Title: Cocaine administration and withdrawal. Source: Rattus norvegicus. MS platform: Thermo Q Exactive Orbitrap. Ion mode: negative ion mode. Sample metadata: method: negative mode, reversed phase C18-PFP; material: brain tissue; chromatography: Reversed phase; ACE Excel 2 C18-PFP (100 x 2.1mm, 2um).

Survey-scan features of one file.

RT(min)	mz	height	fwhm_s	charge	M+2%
5.76	687.3	2.0e4	5	-	-
5.76	536.5	1.9e4	7	-	-
5.76	457.4	1.7e4	2	-	-
5.76	430.5	1.7e4	2	1	-
5.76	578.3	1.7e4	2	-	-
5.76	710.5	1.4e4	3	-	-
5.76	676.8	1.2e4	9	-	-
5.76	626.0	1.2e4	5	-	-
5.76	801.9	8.5e3	2	-	-
5.76	681.4	6.8e3	4	-	-
5.76	161.0	6.4e3	10	-	-
5.76	860.4	5.2e4	3	-	-
5.76	694.8	5.2e4	3	-	-
5.76	711.1	4.6e4	2	-	-
5.76	693.5	4.2e4	2	-	-
5.76	687.8	3.2e4	3	-	-
5.76	718.5	3.0e4	3	-	-
5.76	534.6	2.2e4	12	-	-
5.76	657.7	1.7e4	3	-	-
5.76	912.1	1.6e4	4	-	-
5.76	393.7	1.5e4	3	-	-
5.76	712.4	1.0e4	3	-	-
5.76	327.1	8.2e3	5	-	-
5.76	412.9	7.6e3	2	-	-
5.76	739.4	7.1e3	2	-	-
5.76	597.8	6.5e3	3	-	-
5.76	906.7	6.4e3	4	-	-
5.76	572.4	5.8e3	3	-	-
5.77	466.4	3.0e4	4	1	-
5.77	859.6	2.6e4	2	-	-
5.77	496.4	2.2e4	2	-	-
5.77	664.6	1.9e4	2	-	-
5.77	807.2	1.8e4	2	-	-
5.77	870.0	1.3e4	2	-	-
5.77	441.3	1.1e4	7	-	-
5.77	272.8	9.2e3	4	-	-
5.77	379.4	7.7e3	3	-	-
5.77	584.3	6.7e3	2	-	-
5.77	551.5	6.7e3	10	-	-
5.77	919.4	6.3e3	4	-	-
